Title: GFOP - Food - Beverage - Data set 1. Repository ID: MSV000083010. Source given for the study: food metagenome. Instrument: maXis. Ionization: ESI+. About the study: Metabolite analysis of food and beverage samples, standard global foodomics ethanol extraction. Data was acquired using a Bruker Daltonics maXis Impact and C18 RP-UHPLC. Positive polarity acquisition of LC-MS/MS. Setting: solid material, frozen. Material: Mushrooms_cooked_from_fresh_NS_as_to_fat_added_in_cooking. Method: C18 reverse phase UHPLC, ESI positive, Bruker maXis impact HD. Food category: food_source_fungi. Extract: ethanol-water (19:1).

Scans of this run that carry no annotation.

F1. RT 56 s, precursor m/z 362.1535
125.017 4
126.025 15
127.032 21
133.064 22
134.067 3
140.049 3
146.054 4
149.026 3
163.075 3
185.057 3
185.098 100
186.104 19
187.096 6
188.070 9
230.093 6
318.167 6

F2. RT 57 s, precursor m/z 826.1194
188.071 24
189.074 3
205.098 13
622.029 100
623.030 14
624.037 2

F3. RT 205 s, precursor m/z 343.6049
95.061 2
125.017 5
137.022 4
139.033 17
167.028 16
181.065 2
185.039 13
199.078 7
227.072 5
244.107 2
255.065 100
256.069 14
257.071 2

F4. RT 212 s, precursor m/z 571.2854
70.065 4
86.098 7
110.074 7
129.103 7
141.103 15
156.079 4
156.102 4
169.099 7
183.113 7
184.097 5
185.094 9
201.124 100
202.126 8
213.089 10
215.102 3
229.119 25
230.124 4
255.067 7
284.122 9
303.147 9
442.219 4
459.241 5
493.765 5
494.260 4
551.274 6
551.777 3
558.318 6
561.787 6

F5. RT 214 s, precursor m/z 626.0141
84.080 4
86.097 2
129.102 20
133.061 3
136.076 3
240.135 2
342.132 2
470.225 3
477.993 3
478.761 2
478.993 3
540.007 3
541.010 9
559.019 3
583.311 2
622.029 17
623.032 100
624.034 18
626.013 7

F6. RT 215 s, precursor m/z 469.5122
84.044 5
84.081 38
86.097 19
129.102 100
130.104 7
133.060 19
136.074 23
159.079 6
185.095 6
195.113 12
212.139 6
213.088 21
240.133 17
264.174 5
265.118 10
270.110 5
288.120 7
292.168 5
293.118 8
307.058 40
308.064 8
323.175 6
341.183 6
342.132 13
350.139 5
359.157 7
369.173 5
421.210 6

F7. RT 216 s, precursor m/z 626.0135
129.103 6
477.985 2
540.007 3
541.010 8
559.019 2
622.029 16
623.033 100
624.034 17
626.010 3

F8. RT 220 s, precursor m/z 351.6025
125.017 5
139.032 17
153.018 4
167.028 13
185.039 12
185.098 3
215.069 5
243.066 5
244.111 4
248.139 6
253.050 2
271.061 100
272.064 17
273.065 3

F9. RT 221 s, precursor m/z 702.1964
167.027 6
185.039 8
271.062 7
283.061 3
329.081 4
388.154 6
455.090 14
456.096 4
581.128 3
599.132 7
658.206 100
659.209 36
660.205 10
661.214 3
702.194 14

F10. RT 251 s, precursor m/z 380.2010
81.071 4
95.050 5
95.086 2
107.086 3
121.101 3
123.117 15
126.025 21
127.032 100
128.036 8
129.027 4
133.102 8
147.089 4
151.111 2
157.068 2
170.072 3
171.023 6
185.099 78
186.103 13
187.092 4
191.065 6
195.058 3
209.072 4
219.098 6
259.128 12
277.137 27
278.141 4
336.212 26
337.213 7

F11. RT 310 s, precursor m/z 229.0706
145.028 7
173.023 4
174.033 11
201.019 4
216.000 4
216.041 100
217.046 13

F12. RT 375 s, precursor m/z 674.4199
142.019 2
186.070 4
201.093 13
202.098 3
245.083 100
246.088 17
247.082 5

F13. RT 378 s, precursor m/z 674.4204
184.077 4
201.094 5
245.082 30
246.086 11
437.129 5
437.194 100
438.196 22
471.168 5

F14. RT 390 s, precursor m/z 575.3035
185.043 19
186.047 2
203.053 21
204.054 2
219.018 2
337.099 3
395.237 4
410.241 3
413.251 100
414.255 26
415.261 2
575.304 94

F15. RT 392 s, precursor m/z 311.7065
105.034 40
126.026 27
127.033 17
141.070 24
149.061 100
155.081 5
157.099 6
167.084 5
169.065 10
169.105 5
170.075 22
171.114 7
181.105 9
182.111 5
185.099 34
186.105 13
194.110 4
195.117 10
197.133 6
209.131 14
210.138 8
223.149 6
224.159 4
229.091 15
230.091 8
251.183 12
252.186 5
295.124 4

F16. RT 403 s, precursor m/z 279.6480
86.097 23
97.969 6
98.983 6
104.107 22
110.975 6
112.992 6
118.921 7
124.999 78
131.001 8
136.932 22
139.030 7
146.998 8
148.035 6
149.013 7
154.942 23
162.948 15
166.061 8
172.952 18
180.958 24
181.025 15
184.074 100
190.963 14
198.969 32
216.978 22
217.986 8
228.981 6
240.102 30
241.105 6

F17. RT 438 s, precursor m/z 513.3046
93.068 3
98.983 5
121.104 3
155.008 11
173.021 7
184.091 10
185.097 9
186.105 7
230.099 5
265.252 8
339.291 100
340.292 19
420.800 4
421.301 4

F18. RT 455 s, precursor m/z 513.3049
95.086 8
127.033 25
171.024 11
180.148 9
184.091 60
185.097 60
186.106 100
187.106 12
191.141 10
199.114 12
205.160 18
212.123 25
230.096 50
263.240 10
268.182 9
273.221 10
282.199 10
301.217 23
306.278 23
307.280 10
319.233 23
319.746 9
357.242 9
375.256 10
411.796 10
420.801 38
421.300 30
421.803 9

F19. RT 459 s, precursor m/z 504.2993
81.072 6
95.087 7
127.031 20
150.095 9
184.090 97
185.095 18
186.106 100
206.156 18
207.160 11
208.170 16
224.167 6
230.098 35
231.099 13
264.175 9
301.221 25
303.236 11
304.236 8
306.281 18
319.240 14
319.749 7
338.190 6
373.222 6
375.255 8
411.800 19
412.295 18
412.795 8
501.306 6
501.379 8

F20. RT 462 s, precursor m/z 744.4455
137.060 24
175.148 5
184.073 6
203.143 7
221.152 8
231.140 5
249.150 100
250.153 9
267.159 50
267.269 4
268.160 12
323.187 24
324.190 5
337.209 4
337.274 25
338.276 5
403.148 5
429.321 7
502.337 5
585.418 96
586.419 39
603.427 44
604.431 17
605.424 4
631.368 4
726.437 6
727.446 5
744.437 10

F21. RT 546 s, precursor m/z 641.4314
373.232 4
385.318 6
505.336 4
641.436 100

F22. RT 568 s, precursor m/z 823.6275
184.073 33
207.999 2
365.105 5
423.309 100
424.313 29
425.317 5

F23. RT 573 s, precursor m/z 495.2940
126.024 15
127.031 12
152.009 7
170.014 7
170.074 15
184.087 4
185.099 100
186.105 14
187.096 4
228.176 4
229.088 38
230.095 10
242.167 4
242.190 7
246.093 4
270.180 6
288.198 5
328.170 7
340.168 10
368.166 9
384.292 5
428.175 5
442.198 6
482.266 8
493.354 4

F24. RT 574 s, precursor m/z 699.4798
184.073 14
598.493 5
599.498 10
601.529 5
665.589 5
699.475 100

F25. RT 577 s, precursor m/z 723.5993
577.507 9
723.601 100

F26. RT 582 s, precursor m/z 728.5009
184.074 11
389.255 3
505.338 4
621.411 5
679.457 4
728.497 100

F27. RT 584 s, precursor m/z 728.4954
184.073 10
186.123 3
365.114 3
447.289 5
563.359 3
728.497 100

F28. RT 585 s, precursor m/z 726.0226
117.095 42
337.103 100
365.105 68
621.416 41

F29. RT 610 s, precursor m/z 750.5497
748.506 1
750.549 100

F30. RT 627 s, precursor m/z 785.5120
184.074 100
185.079 4
186.078 3
200.127 3
284.818 5
360.271 5
417.239 3
475.286 3
533.331 3
640.503 5
641.511 4
765.491 4
782.569 6
783.571 6
785.513 51

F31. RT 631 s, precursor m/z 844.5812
99.080 3
175.134 2
186.125 2
233.171 2
331.212 2
389.249 2
447.293 5
505.327 5
506.339 2
563.381 4
619.402 2
621.428 5
679.461 2
737.506 3
844.580 100

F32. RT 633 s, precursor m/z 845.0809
117.089 2
186.123 5
273.186 3
447.286 3
563.385 3
621.421 3
679.456 5
737.501 4
843.572 10
845.084 100

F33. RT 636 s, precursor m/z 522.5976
190.903 13
522.599 100

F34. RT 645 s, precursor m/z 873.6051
117.091 3
186.130 3
215.145 2
233.174 3
389.250 3
447.295 4
505.341 3
563.377 7
621.416 5
633.519 3
679.446 2
737.496 3
738.514 2
853.584 3
873.598 100

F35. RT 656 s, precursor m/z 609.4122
203.052 4
310.311 5
607.525 6
609.413 100

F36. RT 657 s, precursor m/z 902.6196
159.138 3
186.130 4
291.218 3
389.254 3
563.381 5
575.506 3
621.427 5
737.495 3
795.548 5
853.586 3
902.621 100

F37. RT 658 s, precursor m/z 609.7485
389.257 5
563.379 4
607.530 8
609.747 100

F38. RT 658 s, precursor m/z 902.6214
117.090 2
157.102 2
175.134 3
186.123 5
273.189 2
389.251 3
447.297 3
505.331 3
563.376 5
621.420 3
679.455 3
680.472 3
737.488 4
795.550 3
796.537 3
853.589 3
902.624 100

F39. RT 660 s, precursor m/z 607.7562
447.297 100

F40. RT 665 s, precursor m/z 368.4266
324.329 13
368.427 100

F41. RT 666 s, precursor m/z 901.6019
99.081 5
157.117 3
200.120 3
417.241 4
418.253 3
475.293 3
533.326 7
534.335 3
591.370 4
592.362 3
649.410 8
707.454 4
708.462 3
765.499 3
823.535 4
881.582 3
899.112 3
899.619 6
901.598 100

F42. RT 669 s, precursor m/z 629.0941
389.246 9
447.291 5
505.341 6
621.422 4
626.424 4
629.094 100

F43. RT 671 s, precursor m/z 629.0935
117.090 4
175.136 4
389.253 7
409.270 7
438.785 3
447.293 5
467.305 6
621.415 6
629.093 100

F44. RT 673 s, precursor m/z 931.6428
117.090 4
157.122 5
186.128 3
302.209 4
505.329 4
563.380 4
575.504 4
603.533 4
604.539 3
679.464 4
766.502 3
795.540 4
853.552 3
931.639 100

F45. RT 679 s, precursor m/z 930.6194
175.133 3
417.245 4
575.516 6
577.517 4
591.373 5
603.540 4
649.418 5
707.455 4
765.488 4
766.505 4
930.615 100

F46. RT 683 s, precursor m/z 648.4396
313.198 3
380.246 4
438.289 6
447.289 5
648.441 100

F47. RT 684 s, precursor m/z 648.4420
117.094 4
313.202 4
331.212 4
337.101 3
365.108 3
371.237 3
380.260 4
389.254 5
409.264 4
447.297 3
496.327 3
574.393 3
622.442 3
648.440 100

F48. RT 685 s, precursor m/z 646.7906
87.043 49
117.091 100
409.270 52
438.288 59
447.284 65
467.312 97
505.334 73
506.339 51

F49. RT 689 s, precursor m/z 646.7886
186.125 44
282.315 33
351.226 69
356.216 33
380.252 40
389.253 42
409.269 48
438.284 47
447.295 100
467.305 58
467.817 37
481.313 35
505.332 46
554.375 39
621.419 67
632.079 42
632.424 81
643.407 42
643.776 53

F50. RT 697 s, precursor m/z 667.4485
311.291 5
371.235 4
438.290 9
510.561 4
533.329 5
664.463 6
667.454 100

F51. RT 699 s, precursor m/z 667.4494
186.126 4
283.272 3
311.294 3
313.202 4
409.264 4
447.294 3
467.316 3
651.432 7
667.450 100
